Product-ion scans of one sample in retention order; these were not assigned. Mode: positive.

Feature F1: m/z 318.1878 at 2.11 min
  150.0623,100
  149.0594,53
  105.0358,23
  318.1874,11
  289.1325,9
  271.9740,8
  175.0969,6
  176.0914,6
  209.9478,6
  236.9550,6
  84.0829,5
  85.0300,5
  296.9690,5
  151.0610,5
  106.0392,5
  186.0213,5
  238.0358,5
  274.0749,4
  81.0710,4
  266.0058,4
  146.9969,4
  145.0661,3

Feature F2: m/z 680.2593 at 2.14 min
  365.1369,100
  337.1059,47
  366.1363,23
  338.1053,9
  365.0728,5
  367.0949,3
  86.0969,3
  316.9314,3
  284.0307,2
  303.9777,2
  367.1381,2
  127.0085,2
  363.1332,2
  387.4368,2
  390.4792,2
  337.0207,2
  197.0062,2
  314.9513,2
  323.9644,2
  332.0572,2
  571.2854,2
  337.7073,2

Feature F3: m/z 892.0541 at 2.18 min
  622.0275,100
  271.0303,78
  156.0105,19
  623.0284,16
  540.0013,12
  272.0316,7
  273.0296,6
  624.0361,6
  351.9576,5
  157.0073,4
  623.0990,4
  413.9699,4
  393.9751,4
  354.9459,4
  477.9937,4
  601.4270,3
  587.0007,3
  344.9986,3
  544.4590,3
  263.9399,2
  576.7297,2
  631.9402,2

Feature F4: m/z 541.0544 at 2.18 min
  271.0304,100
  156.0103,61
  272.0280,17
  492.5344,9
  273.0330,9
  215.0242,8
  266.0322,7
  285.1164,7
  409.0195,6
  134.9977,6
  197.0128,6
  395.9981,6
  508.5530,5
  93.0540,5
  401.0305,5
  488.0458,5
  423.1979,5
  158.0111,4
  228.0567,4
  233.1391,4
  247.0807,4
  269.0991,4

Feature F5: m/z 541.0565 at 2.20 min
  271.0322,100
  156.0108,40
  272.0321,15
  487.5372,7
  363.0076,7
  520.0037,6
  108.0411,5
  271.2375,5
  326.9909,5
  256.0461,5
  273.0272,5
  455.1122,5
  270.3185,4
  406.2231,4
  385.1180,4
  157.0152,4
  313.9504,4
  337.0943,3
  389.0991,3
  334.0960,3
  254.1512,3
  454.0173,3

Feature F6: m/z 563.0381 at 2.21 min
  293.0138,100
  294.0135,14
  337.1118,12
  336.0056,7
  294.9986,7
  132.9263,6
  244.0451,6
  249.1052,6
  338.1114,6
  510.5286,6
  179.0011,6
  264.0601,6
  239.0859,6
  394.9970,6
  364.0130,5
  308.9734,5
  337.0372,5
  376.0169,5
  506.9295,5
  481.0860,4
  158.0021,4
  370.1996,4

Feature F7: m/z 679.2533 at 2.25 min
  365.1351,100
  337.1024,68
  366.1390,25
  338.1081,6
  367.1460,5
  363.0167,4
  365.0815,3
  364.9882,3
  394.0529,3
  548.9359,3
  588.1025,3
  281.0550,3
  527.9500,3
  126.0523,2
  273.9678,2
  380.1297,2
  243.0933,2
  553.0037,2
  366.2455,2
  576.1667,2
  407.0995,2
  462.9950,2

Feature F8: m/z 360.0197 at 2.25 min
  163.0748,100
  164.0797,16
  105.0313,13
  243.1330,9
  121.0985,8
  285.0164,7
  262.9916,7
  285.1314,7
  306.9395,7
  335.2172,7
  342.8989,7
  185.9509,6
  226.9321,6
  91.0544,6
  317.0870,6
  131.0027,6
  274.0485,5
  246.9144,5
  210.0012,5
  283.0234,5
  105.0658,5
  283.9179,5

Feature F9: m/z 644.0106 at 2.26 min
  644.0087,100
  602.0063,17
  640.9980,13
  150.0619,8
  641.5081,8
  435.7309,7
  337.1010,7
  195.9781,6
  555.9257,6
  398.0485,6
  542.2458,6
  518.0040,5
  363.0624,5
  373.9636,5
  434.1023,5
  449.3346,5
  551.1646,5
  564.0789,5
  389.0155,5
  149.0624,5
  175.0261,5
  332.8766,5

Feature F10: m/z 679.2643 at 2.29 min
  365.1358,100
  337.1038,54
  366.1392,22
  622.0519,5
  367.1410,5
  337.0220,4
  338.1107,3
  339.0115,3
  445.0769,3
  105.0381,3
  387.1303,3
  426.0031,2
  75.0431,2
  151.0662,2
  364.2062,2
  364.9961,2
  338.0834,2
  337.7124,2
  357.0023,2
  301.0600,2
  676.2767,2
  426.7799,2

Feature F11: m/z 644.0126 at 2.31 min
  644.0103,100
  640.9974,13
  315.1230,12
  149.0573,9
  602.0430,9
  602.0090,8
  337.1042,8
  640.9476,7
  341.0916,7
  334.0961,7
  420.1171,6
  304.0484,6
  364.0041,6
  296.0957,6
  329.9618,6
  338.0854,6
  256.9204,5
  581.2915,5
  220.0298,5
  277.9741,5
  498.5745,5
  150.0682,5

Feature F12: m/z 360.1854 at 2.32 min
  163.0743,100
  105.0330,26
  210.8947,11
  316.9566,10
  342.9167,10
  202.0551,9
  209.1427,9
  182.0857,8
  254.0222,8
  339.2076,7
  351.0938,7
  112.9912,6
  276.1342,6
  337.8786,6
  138.9841,6
  214.1301,6
  316.1075,6
  110.0698,5
  155.0733,5
  108.0476,5
  337.2000,5

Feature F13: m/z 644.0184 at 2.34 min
  644.0118,100
  640.9965,24
  149.0596,23
  482.5339,11
  354.0955,11
  432.8405,10
  337.0996,9
  422.5005,9
  484.4810,9
  269.0996,8
  504.0912,8
  407.0493,8
  258.0663,8
  290.0722,7
  492.7469,7
  621.9965,7
  624.0498,7
  230.1040,6
  394.1646,6
  428.0594,6
  334.0561,6
  403.4210,6

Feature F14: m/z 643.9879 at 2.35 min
  640.9951,100
  602.0118,53
  149.0585,44
  315.1219,38
  445.5050,37
  434.0833,32
  334.0942,31
  267.0691,29
  484.8099,29
  153.0480,28
  452.9931,28
  75.0449,27
  214.1962,26
  279.0925,26
  305.0217,26
  322.1017,26
  439.4775,26
  232.9903,25
  195.1067,23
  346.9154,22
  215.0150,21
  339.9966,21

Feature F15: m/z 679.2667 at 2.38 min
  365.1349,100
  337.1064,61
  366.1419,31
  338.1088,16
  367.1437,4
  335.9073,3
  368.9848,2
  291.1643,2
  337.8354,2
  178.0420,2
  372.3503,2
  247.9817,2
  383.1473,2
  677.3433,2
  168.1399,2
  223.0750,2
  339.1141,2
  514.7639,2
  347.0006,2
  440.8773,2
  442.2409,2
  526.5261,2

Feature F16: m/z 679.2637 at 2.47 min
  365.1353,100
  337.1039,41
  366.1355,24
  338.1093,12
  167.1209,3
  339.1143,3
  145.8634,3
  367.1367,2
  364.3248,2
  429.0123,2
  235.1133,2
  329.0633,2
  402.0411,2
  513.4711,2
  296.3206,2
  338.0768,2
  406.0826,2
  464.9534,2
  677.2019,2
  463.9342,2
  337.7691,2
  582.2610,2

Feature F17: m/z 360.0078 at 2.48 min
  163.0758,100
  164.0811,17
  105.0320,15
  164.0615,13
  313.9506,10
  248.1223,9
  259.0486,9
  272.1011,9
  282.2441,9
  276.2245,8
  257.9544,7
  350.7037,7
  100.9903,7
  226.1131,7
  271.1025,7
  276.9701,7
  163.0336,6
  252.8662,6
  297.9932,6
  143.1003,6
  338.2144,6
  106.0334,6

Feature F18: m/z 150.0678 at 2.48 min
  105.0331,100
  128.0201,14
  104.0087,8
  121.0793,7
  95.0552,7
  122.0217,7
  132.0971,6
  89.0582,5
  107.0422,5

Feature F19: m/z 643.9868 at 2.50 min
  641.0076,100
  602.0228,81
  149.0629,43
  315.1205,33
  207.0611,26
  588.2266,25
  622.0117,25
  641.4246,24
  503.0897,24
  140.0664,22
  190.0912,22
  407.9526,22
  305.1046,22
  583.6541,22
  196.0046,21
  303.1042,21
  416.9168,20
  331.2164,19
  360.4000,19
  416.0694,19
  156.0757,19
  344.0741,19

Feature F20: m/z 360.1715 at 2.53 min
  163.0759,100
  105.0333,16
  164.0805,12
  136.0576,6
  190.0892,6
  155.0421,6
  352.9674,6
  319.1557,5
  153.0679,5
  328.1347,5
  330.8662,5
  156.1058,5
  164.0331,5
  210.0870,5
  275.0056,5
  200.1317,4
  201.8593,4
  248.9886,4
  266.1853,4
  325.0938,4
  164.9587,4
  244.9246,4

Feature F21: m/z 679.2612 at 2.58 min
  365.1343,100
  337.1058,54
  366.1409,14
  338.1108,7
  321.7744,3
  622.0415,3
  366.0876,3
  407.0564,3
  367.1383,2
  193.1857,2
  654.8582,2
  152.9567,2
  402.0961,2
  448.0408,2
  477.0015,2
  214.9686,2
  405.4475,2
  607.1129,2
  332.0607,2
  515.0485,2
  552.4813,2
  607.9595,2

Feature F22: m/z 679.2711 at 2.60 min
  365.1361,100
  337.1028,43
  366.1408,16
  338.1082,9
  235.1304,2
  539.0165,2
  321.0409,2
  613.0828,2
  396.1886,2
  505.3969,2
  111.0464,2
  379.1234,2
  231.1440,2
  633.1237,2
  178.9959,2
  228.0245,2
  311.3865,2
  476.0207,2
  365.2540,2
  384.9867,2
  402.9867,2
  558.1934,2

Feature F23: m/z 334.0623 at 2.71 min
  149.0590,100
  150.0618,15
  105.0353,7
  318.0935,3
  317.1088,2
  237.0544,2
  278.1342,2
  320.1176,2
  315.1266,2
  85.0291,2
  160.9960,2
  292.1833,2
  144.0803,2
  295.8760,2
  133.0807,2
  317.9199,2
  162.0553,2
  208.9508,2
  240.9628,2
  151.0606,1
  291.1357,1
  146.0368,1

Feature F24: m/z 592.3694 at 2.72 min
  158.1156,100
  592.3690,48
  337.1017,37
  343.1653,18
  244.0990,17
  281.1371,16
  288.0519,14
  377.0746,14
  516.9592,12
  357.0433,12
  574.3586,11
  556.3693,10
  300.0129,10
  185.0312,10
  252.9915,10
  313.2007,10
  105.0313,9
  159.1160,9
  228.7551,9
  417.0815,9
  492.0490,9
  163.0282,8

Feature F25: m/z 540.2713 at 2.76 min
  540.2686,100
  174.1112,56
  147.0463,28
  363.0963,27
  275.1737,26
  394.2353,21
  204.1016,19
  105.0364,17
  292.1948,17
  358.2091,16
  376.2212,12
  337.1015,11
  484.2011,10
  432.1637,9
  119.0506,9
  213.0768,9
  316.2160,9
  381.1534,9
  422.1742,9
  154.0902,9
  304.1201,8
  469.1612,8

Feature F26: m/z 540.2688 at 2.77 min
  540.2706,100
  174.1138,30
  147.0416,27
  394.2360,24
  273.1595,18
  204.0983,16
  337.1019,14
  292.2030,13
  262.9640,12
  149.0592,11
  232.0875,11
  275.1692,11
  522.2479,11
  487.5411,11
  487.5719,10
  157.0499,9
  328.0202,9
  474.0330,9
  84.0800,9
  229.9678,9
  487.4713,9
  159.0938,8

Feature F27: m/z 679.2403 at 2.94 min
  365.1370,100
  337.1042,54
  366.1380,24
  338.1075,9
  339.1036,3
  355.9822,3
  243.1026,2
  476.9499,2
  280.0990,2
  149.0502,2
  367.1364,2
  549.0767,2
  571.0596,2
  365.2164,2
  371.0824,2
  433.7093,2
  506.9238,2
  459.1191,2
  364.2581,2
  476.3026,2
  527.9819,2
  591.1089,2

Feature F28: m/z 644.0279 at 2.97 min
  149.0589,100
  315.1215,76
  369.6609,70
  490.0742,59
  376.0521,56
  640.9974,54
  500.1247,48
  492.0197,42
  366.0770,38
  483.0722,38
  641.8304,38
  333.1532,36
  440.9892,36
  629.2468,32
  312.0116,31
  370.1975,31
  425.1251,31
  468.0410,31
  343.1937,30
  522.9125,30
  230.9826,29
  337.1034,29

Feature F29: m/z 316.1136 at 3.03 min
  149.0594,100
  150.0622,11
  105.0336,10
  302.1144,2
  77.0355,1
  301.1193,1

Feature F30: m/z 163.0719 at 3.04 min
  105.0339,100
  163.0750,84
  90.9747,9
  131.0287,9
  160.0498,8
  95.0501,7
  116.9634,6
  152.0418,6
  138.9942,6
  127.9797,5
  139.9726,4
  145.0300,4
  152.0191,4

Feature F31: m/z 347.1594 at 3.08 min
  301.1170,100
  255.1151,29
  256.1104,13
  241.0937,12
  105.0347,11
  211.0731,9
  210.0893,8
  254.0954,8
  302.1424,8
  193.0775,7
  182.0963,6
  187.0002,6
  242.1081,6
  251.0731,6
  159.0318,6
  179.0028,6
  343.2633,6
  246.0389,6
  268.0599,6
  283.1102,6
  174.0269,5
  212.0971,5

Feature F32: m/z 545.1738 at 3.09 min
  369.1390,100
  545.1768,45
  323.0958,41
  337.1032,32
  370.1482,16
  324.0964,10
  297.1151,10
  463.1749,10
  301.1063,9
  325.1220,9
  266.0664,9
  500.1263,8
  433.1156,7
  443.1271,7
  461.0920,7
  345.4141,7
  382.0938,7
  329.9934,7
  487.5538,7
  372.9117,6
  494.0147,6
  496.0612,6

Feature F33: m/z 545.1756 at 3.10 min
  369.1413,100
  545.1747,85
  337.1028,81
  323.1017,54
  499.1292,23
  370.1454,16
  338.1013,16
  324.1012,14
  369.0810,13
  252.8848,12
  343.6723,12
  436.9856,12
  325.1151,11
  466.5316,11
  161.9910,11
  407.0494,11
  233.9651,10
  237.1034,10
  398.9085,10
  249.0494,10
  299.1154,10
  500.1458,10

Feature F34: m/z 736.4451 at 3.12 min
  144.1020,100
  736.4509,35
  578.3544,28
  580.3537,19
  115.0752,16
  127.0749,13
  571.5325,13
  399.2407,12
  541.0952,12
  147.0301,11
  542.3391,11
  83.0488,11
  375.0168,10
  403.0330,10
  494.0770,10
  734.4294,9
  143.0511,9
  213.1296,9
  503.0640,9
  635.0097,9
  215.0252,9
  385.8597,9

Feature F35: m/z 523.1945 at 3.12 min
  301.1180,100
  255.1125,49
  302.1201,25
  283.1079,16
  459.1345,15
  241.0941,12
  347.1596,12
  256.1269,11
  329.1490,11
  227.1188,10
  337.1228,10
  255.0742,9
  212.0958,8
  350.1649,7
  225.0633,7
  477.1439,7
  178.0570,6
  303.1317,6
  485.0497,6
  268.0958,6
  246.0843,6
  311.1396,5

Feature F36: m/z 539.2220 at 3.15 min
  238.1073,100
  414.1394,30
  239.1135,16
  192.0647,13
  363.1902,12
  337.1047,12
  396.1268,12
  150.0544,9
  361.2043,8
  415.1426,7
  164.0704,7
  379.0913,6
  397.4424,6
  215.0142,5
  520.2169,5
  250.0698,5
  456.1212,5
  405.2117,5
  416.1507,5
  140.9621,5
  154.0857,5
  182.1237,4

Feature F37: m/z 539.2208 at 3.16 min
  238.1069,100
  150.0576,18
  414.1426,17
  239.1104,10
  192.0663,9
  337.1109,7
  215.0207,7
  415.1380,7
  363.1917,6
  289.1500,6
  165.0733,5
  139.1536,5
  164.0677,5
  396.1242,4
  487.5529,4
  397.1367,4
  302.1162,4
  519.2015,4
  191.1210,3
  499.2004,3
  240.0571,3
  537.3012,3

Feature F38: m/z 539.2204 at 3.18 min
  238.1070,100
  414.1364,22
  150.0527,15
  239.1130,14
  363.1952,8
  415.1417,8
  192.0676,7
  240.1186,7
  164.0674,7
  343.1663,6
  297.1278,6
  197.0135,6
  337.1028,5
  285.0577,5
  338.0967,5
  299.1300,5
  518.1826,4
  193.1062,4
  349.6693,4
  396.1314,4
  228.0937,4
  301.1145,4

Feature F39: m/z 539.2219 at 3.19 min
  238.1069,100
  414.1387,62
  239.1075,36
  150.0558,19
  164.0695,18
  415.1420,18
  192.0661,13
  361.1822,12
  220.1001,10
  179.0022,10
  488.0533,8
  455.1115,8
  350.1206,8
  255.1226,7
  363.1917,7
  301.1136,7
  396.1365,7
  478.1661,7
  140.0130,7
  378.1113,6
  124.0751,6
  336.9450,6

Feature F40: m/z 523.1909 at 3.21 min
  301.1171,100
  255.1116,60
  241.0963,19
  227.1159,18
  283.1051,17
  256.1127,15
  459.1434,10
  347.1522,10
  302.1260,9
  329.1486,8
  213.1032,8
  284.1163,5
  172.1033,5
  477.1512,4
  211.0881,4
  226.0726,4
  257.1242,4
  182.0977,4
  225.0696,4
  305.2128,3
  187.0872,3
  367.1260,3

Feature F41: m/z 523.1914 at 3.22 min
  301.1191,100
  255.1121,51
  283.1043,28
  241.0969,24
  302.1187,21
  459.1356,15
  347.1559,13
  227.1163,12
  212.1027,12
  240.0848,10
  477.1453,10
  329.1487,9
  460.1424,8
  284.1083,8
  256.1166,7
  210.0939,7
  242.1009,6
  257.1269,5
  213.1047,5
  225.0710,5
  229.0972,4
  348.1588,4

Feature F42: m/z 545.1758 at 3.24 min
  323.0995,100
  499.1322,92
  545.1787,67
  369.1398,56
  337.1045,47
  324.1046,27
  338.1056,21
  500.1313,16
  279.1082,14
  233.0724,13
  448.1739,8
  371.1525,8
  354.7155,8
  334.0862,8
  165.0116,7
  178.0481,7
  370.1452,7
  409.1170,7
  419.1205,6
  270.9348,6
  402.9257,6
  280.0836,6

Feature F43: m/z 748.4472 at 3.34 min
  158.1177,100
  748.4393,76
  622.0286,34
  572.3385,29
  590.3513,28
  116.1055,27
  144.1003,16
  83.0504,14
  574.3734,12
  729.9409,11
  212.8778,10
  663.7130,10
  731.4369,10
  115.0743,10
  532.8202,9
  570.7050,9
  730.3613,9
  159.1191,9
  549.9644,9
  727.4187,9
  456.8503,8
  651.6274,8

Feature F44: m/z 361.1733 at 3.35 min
  163.0738,100
  105.0329,38
  255.1163,27
  297.1186,19
  164.0759,17
  227.1161,17
  240.0918,16
  361.1760,16
  256.1198,13
  228.0954,12
  180.1091,11
  343.1515,11
  173.1304,11
  320.0406,10
  280.1028,10
  344.2211,9
  233.9970,9
  233.1133,9
  330.1522,8
  349.1016,7
  262.0677,7
  284.1088,7

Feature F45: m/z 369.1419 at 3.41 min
  369.1422,100
  323.0975,34
  324.1036,10
  279.1094,5
  280.1184,4
  180.9937,4
  367.1435,3
  286.0872,3
  303.1217,3
  267.7149,3
  294.9282,3
  331.1028,3
  339.9995,3
  86.0962,3
  215.1739,3
  156.9990,3
  159.0830,3
  293.0804,3
  296.0720,3
  344.9346,3
  123.0438,3
  166.0224,3

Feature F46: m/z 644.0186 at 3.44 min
  149.0593,100
  315.1215,56
  525.1539,56
  602.0223,52
  337.1060,51
  249.0456,48
  334.1036,46
  338.1073,42
  298.1029,36
  187.0002,33
  324.0592,33
  520.0024,33
  641.3555,32
  425.0425,31
  640.9728,31
  126.9959,29
  297.1631,29
  443.0092,29
  372.0458,28
  601.2296,28
  297.1220,27
  111.0798,26

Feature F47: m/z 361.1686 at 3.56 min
  163.0753,100
  297.1182,38
  105.0303,35
  255.1087,32
  149.0613,23
  163.0536,19
  198.0911,18
  227.1207,16
  343.1770,14
  299.1109,14
  361.1691,13
  285.1138,13
  315.1288,13
  238.1095,12
  243.1114,11
  300.0613,11
  183.1068,11
  298.1276,10
  290.1072,9
  317.1120,9
  119.0710,9
  195.1243,9

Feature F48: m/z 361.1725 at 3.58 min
  163.0755,100
  255.1159,22
  213.1168,11
  164.0767,10
  243.1183,10
  298.1027,10
  149.0600,9
  82.0083,9
  226.1085,9
  150.0540,9
  256.1258,8
  297.1198,8
  227.1181,7
  269.1421,7
  315.1375,7
  105.0318,7
  200.9160,6
  229.1140,6
  157.0143,6
  271.1006,6
  261.1503,6
  196.9839,6

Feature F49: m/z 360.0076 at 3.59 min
  163.0749,100
  105.0354,27
  149.0605,15
  284.1762,11
  191.1199,11
  164.0778,9
  297.1230,9
  261.0060,7
  123.0828,7
  255.1155,6
  276.9844,6
  165.0721,5
  298.1186,5
  95.0475,5
  168.0741,5
  343.1638,5
  198.0837,5
  250.8977,5
  255.0414,5
  97.0647,5
  180.1094,5
  158.1180,5

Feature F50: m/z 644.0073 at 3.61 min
  644.0129,100
  641.0033,28
  334.0895,9
  337.0999,8
  622.0344,7
  554.0157,6
  332.1460,6
  642.0223,6
  602.0418,5
  254.1225,5
  275.0879,5
  333.7992,5
  611.2418,5
  364.0983,5
  415.1321,5
  255.0728,5
  332.0616,4
  403.1643,4
  404.9263,4
  614.2391,4
  291.0215,4
  322.1219,4

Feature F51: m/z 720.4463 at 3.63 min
  144.1018,100
  560.3426,42
  561.3433,17
  718.4424,17
  542.3365,11
  720.4550,10
  562.3617,8
  83.0479,8
  399.2508,7
  127.0742,7
  687.4117,6
  337.0939,6
  102.0914,5
  102.0570,5
  686.3763,5
  281.8196,4
  158.1186,4
  558.3118,4
  489.0494,4
  285.0733,4
  423.3547,4
  508.3268,4

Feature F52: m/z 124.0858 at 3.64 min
  124.0857,100
  80.0498,8
  112.0415,7
  84.0457,5

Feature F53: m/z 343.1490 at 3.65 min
  163.0750,100
  105.0343,12
  164.0725,11
  163.0450,5
  280.0845,5
  157.0855,5
  238.0984,5
  180.0916,5
  237.1027,5
  303.0334,5
  149.0569,4
  160.9999,4
  195.0486,4
  341.2612,4
  265.2428,4
  217.0758,4
  213.0744,3
  264.2367,3
  212.1510,3
  299.1530,3
  341.0990,3
  126.1019,3

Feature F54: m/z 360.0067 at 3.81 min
  163.0740,100
  297.1201,29
  255.1146,22
  105.0313,22
  227.1125,17
  315.1338,16
  183.0882,16
  213.1011,15
  225.0979,13
  346.1199,13
  305.6877,11
  226.1962,10
  106.0393,9
  121.0270,9
  160.0759,9
  242.1287,9
  251.0779,9
  298.1171,9
  243.1179,9
  234.1126,8
  274.0214,8
  221.0549,8

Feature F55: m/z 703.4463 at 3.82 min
  158.1171,100
  558.3629,90
  559.3654,45
  540.3537,23
  116.1078,17
  522.3474,16
  703.4415,12
  116.0693,11
  159.1214,10
  541.3517,9
  560.3593,8
  83.0486,7
  123.0798,6
  523.3365,6
  127.0738,6
  644.0063,6
  233.1507,5
  145.0856,5
  101.0575,5
  365.1350,5
  98.0987,4
  684.4271,3

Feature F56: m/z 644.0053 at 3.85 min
  644.0089,100
  640.9946,30
  337.1062,11
  585.2076,9
  602.0098,9
  149.0569,8
  128.0697,8
  275.0330,7
  474.8828,7
  512.9863,7
  408.0619,7
  134.0765,7
  174.8255,7
  196.1389,7
  541.9880,6
  589.0688,6
  569.5967,6
  588.0411,6
  435.0939,6
  241.0920,6
  253.0182,6
  465.1833,6

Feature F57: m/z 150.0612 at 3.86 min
  105.0343,100
  150.0645,39
  118.0341,12
  80.9905,11
  106.0387,10
  137.0376,10
  120.0304,8
  111.0839,6
  126.0464,6
  107.0348,5
  118.9402,5
  126.9270,4
  148.0935,4

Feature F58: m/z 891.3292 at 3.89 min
  583.2577,100
  584.2582,51
  448.1846,18
  297.1271,17
  337.1024,14
  760.3036,14
  583.1969,13
  481.2127,12
  452.4991,11
  614.5864,11
  299.1354,11
  319.9892,11
  443.0524,10
  494.8389,10
  673.5903,10
  336.9739,10
  509.9244,10
  520.1473,10
  814.8904,10
  233.0611,9
  135.0028,9
  385.3287,9

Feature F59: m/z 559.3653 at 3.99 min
  158.1167,100
  116.0689,31
  522.3407,24
  116.1072,23
  540.3513,22
  523.3366,13
  123.0794,13
  233.1533,12
  136.0744,10
  166.0963,9
  133.0862,9
  221.1435,8
  356.2585,8
  454.1913,7
  159.1236,7
  89.0607,7
  276.9937,7
  523.3834,7
  445.2674,6
  170.1115,6
  209.2436,6
  381.1126,6

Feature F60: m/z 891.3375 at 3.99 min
  583.2560,100
  297.1220,63
  891.3312,59
  584.2612,47
  715.2972,15
  285.1229,11
  300.1411,10
  759.2868,9
  760.2751,9
  298.1277,9
  585.2798,8
  716.3004,8
  464.1937,7
  337.1075,7
  555.2759,7
  178.1234,6
  269.1353,6
  584.1833,5
  706.1910,5
  476.2391,5
  253.1404,5
  521.6844,5

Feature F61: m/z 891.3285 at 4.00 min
  583.2535,100
  297.1217,60
  891.3268,56
  584.2578,42
  585.2638,18
  759.2848,18
  760.2879,10
  298.1286,10
  715.3018,9
  583.1565,6
  209.1214,5
  584.1996,5
  299.0952,5
  630.5312,5
  575.2660,5
  523.2242,4
  586.2615,4
  136.9181,4
  452.0392,4
  128.9289,4
  565.2518,4
  716.3301,4

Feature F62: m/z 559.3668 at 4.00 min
  158.1159,100
  116.1073,27
  116.0721,18
  559.3650,15
  522.3427,13
  540.3395,13
  98.0964,10
  159.1238,10
  403.0269,6
  118.0060,6
  133.0958,6
  366.2383,6
  542.3545,6
  330.8348,5
  391.0888,5
  523.3458,5
  557.2747,5
  394.8651,5
  113.0588,5
  320.1121,5
  123.0854,5
  342.0390,5

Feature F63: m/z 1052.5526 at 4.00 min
  738.4380,100
  739.4398,42
  580.3395,14
  740.4385,11
  739.3805,8
  738.3178,5
  337.0991,4
  739.2829,4
  309.1482,3
  1048.8848,3
  575.4350,3
  651.5291,3
  992.5366,3
  818.0671,3
  365.8475,3
  656.9090,3
  181.0901,3
  662.3766,3
  765.0686,3
  885.1440,3
  375.2125,3
  466.1911,3

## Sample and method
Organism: Homo sapiens
Instrument: impact
Preparation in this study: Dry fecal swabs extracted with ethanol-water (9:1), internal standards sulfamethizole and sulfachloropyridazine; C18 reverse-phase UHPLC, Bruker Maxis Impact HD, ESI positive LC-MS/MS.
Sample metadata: extract: ethanol-water (9:1); clinical group: healthy; time: day 24; material: feces; method: C18 reverse phase, ESI positive, Maxis Impact HD
Study: Malawi Legume Study
